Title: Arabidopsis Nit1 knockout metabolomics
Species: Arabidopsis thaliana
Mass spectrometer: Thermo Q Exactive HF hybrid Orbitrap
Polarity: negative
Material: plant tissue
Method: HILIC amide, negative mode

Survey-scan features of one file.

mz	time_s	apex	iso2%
83.013	458	6.3e5	-
223.028	458	4.1e5	-
97.028	458	3.0e5	-
102.018	458	2.5e5	-
131.034	458	4.0e6	-
309.113	458	1.8e6	-
326.110	458	1.0e6	-
114.055	458	8.9e5	-
299.098	458	8.3e5	-
73.028	458	6.0e5	-
401.112	458	4.9e5	-
201.001	458	3.4e5	-
237.061	458	2.8e5	-
301.060	458	2.6e5	-
168.033	458	4.3e6	-
422.026	458	3.6e6	12
195.033	458	3.5e6	-
134.016	458	2.9e6	-
133.066	458	2.3e6	-
146.045	458	1.9e6	-
106.980	458	1.8e6	-
160.061	458	1.3e6	-
174.016	458	1.2e6	-
313.130	458	1.1e6	-
113.034	458	1.1e6	-
193.071	458	1.0e6	-
177.076	458	1.0e6	-
315.093	458	9.6e5	-
173.045	458	9.5e5	-
144.029	458	8.0e5	-
390.054	458	7.6e5	-
209.049	458	7.2e5	-
75.007	458	6.6e5	-
447.172	458	5.2e5	-
204.087	458	5.1e5	-
132.029	458	3.5e5	-
109.010	458	3.2e5	-
124.006	458	3.0e5	-
304.068	458	2.7e5	-
353.109	458	2.5e5	-
172.097	459	3.1e6	-
122.024	459	2.7e6	-
193.035	459	2.5e6	-
188.056	459	2.4e6	-
182.990	459	2.0e6	-
361.067	459	1.1e6	-
72.992	459	7.1e5	-
216.051	459	6.4e5	-
194.049	459	6.3e5	-
376.038	459	5.0e5	-
158.081	459	4.9e5	-
189.076	459	4.4e5	-
341.072	459	4.0e5	-
175.662	459	3.8e5	-
144.065	459	3.6e5	-
295.067	459	3.7e6	-
129.018	459	3.1e6	-
145.013	459	2.9e6	-
325.078	459	2.8e6	-
238.035	459	2.6e6	-
351.057	459	1.5e6	-
167.020	459	9.1e5	-
357.083	459	8.5e5	-
355.088	459	7.0e5	-
142.050	459	6.4e5	-
219.051	459	5.2e5	-
303.035	459	3.8e5	-
177.886	459	3.2e5	-
173.008	460	3.8e6	-
309.047	460	3.8e6	-
174.389	460	4.1e5	-
132.592	460	3.6e5	-
133.436	460	3.0e5	-
215.032	461	2.4e6	-
239.059	461	1.9e6	-
72.992	461	1.1e6	-
360.114	461	7.5e5	-
120.995	461	7.0e5	-
217.029	461	6.8e5	-
233.080	461	6.5e5	-
126.019	461	6.1e5	-
351.156	461	4.0e5	-
131.159	461	3.3e5	-
148.032	461	2.9e5	-
134.907	461	2.6e5	-
361.055	461	2.5e5	-
191.055	461	3.8e6	-
177.040	461	2.3e6	-
162.040	461	1.5e6	-
267.055	461	1.4e6	-
165.039	461	5.2e5	-
467.167	461	5.0e5	-
338.110	461	4.6e5	-
359.120	461	1.7e6	-
245.043	461	1.3e6	-
315.094	461	1.2e6	-
389.130	461	4.8e5	-
260.003	461	4.7e5	-
254.015	461	4.4e5	-
255.072	461	2.8e5	-
253.093	461	2.7e5	-
133.015	462	2.4e6	-
209.066	462	2.3e6	-
146.965	462	2.1e6	-
302.073	462	1.6e6	-
133.019	462	1.3e6	-
234.023	462	6.7e5	-
159.029	462	5.0e5	-
189.996	462	3.7e5	-
129.975	462	2.6e5	-
316.088	462	2.5e5	-
382.101	463	4.1e5	-
132.066	463	1.3e6	-
309.119	463	1.1e6	-
103.002	463	2.7e5	-
500.141	464	3.0e5	-
217.991	465	1.4e6	-
154.998	465	7.5e5	-
289.018	465	7.1e5	-
260.024	465	6.5e5	-
103.002	465	6.0e5	-
215.019	465	4.6e5	-
259.010	465	2.8e5	-
277.020	465	2.6e5	-
203.067	465	2.6e5	-
202.035	465	3.2e6	-
89.023	466	1.9e6	-
112.986	466	8.6e5	-
133.007	466	7.7e5	-
119.034	467	2.9e6	-
205.035	467	2.5e6	2
88.039	467	1.5e6	-
135.029	467	6.6e5	-
103.002	467	6.3e5	-
174.040	468	1.1e6	-
349.089	468	6.4e5	-
380.084	468	3.2e5	-
392.052	468	2.9e5	-
252.055	469	7.5e5	7
261.073	469	3.9e5	-
287.034	469	3.3e5	-
135.029	470	3.2e6	-
119.034	470	1.5e6	-
133.040	470	6.0e5	-
162.022	470	6.0e5	-
409.135	470	3.6e5	-
297.119	470	3.4e5	-
247.057	470	2.9e5	-
343.125	470	4.7e5	-
314.088	470	3.6e5	-
360.115	470	3.3e5	-
270.098	470	2.8e5	-
374.094	470	2.6e5	-
91.002	471	1.7e6	-
61.987	472	4.2e6	-
193.035	472	5.5e5	-
175.060	472	1.7e6	-
173.008	472	1.2e6	-
128.958	472	3.4e5	-
111.008	472	2.7e5	-
174.040	473	1.6e6	-
112.984	473	8.5e5	-
133.040	473	4.8e5	-
353.099	473	4.5e5	-
506.152	473	4.4e5	-
523.142	473	3.7e5	-
594.168	473	3.6e5	-
341.091	473	2.7e5	-
133.049	474	9.5e5	-
337.078	474	9.4e5	-
245.114	474	3.5e5	-
281.088	474	3.0e5	-
115.039	474	2.6e5	-
155.045	474	4.0e5	-
486.158	474	2.9e5	-
89.023	476	1.3e6	-
144.029	476	5.5e5	-
159.077	477	8.9e5	-
89.023	477	1.8e6	-
130.050	477	7.4e5	-
179.001	478	2.0e6	6
252.055	478	1.2e6	-
146.965	478	1.0e6	-
294.044	478	9.6e5	-
113.023	478	4.6e5	-
220.007	478	2.9e5	-
88.039	478	3.3e6	-
163.060	478	3.1e6	-
207.051	478	3.1e6	17
130.050	478	2.6e6	-
287.052	478	2.4e6	-
71.012	478	2.1e6	-
419.141	478	1.2e6	-
193.071	478	1.2e6	-
105.018	478	9.2e5	-
91.058	478	8.3e5	-
227.997	478	7.6e5	-
117.018	478	5.1e5	-
345.104	478	4.4e5	-
103.002	478	4.0e5	-
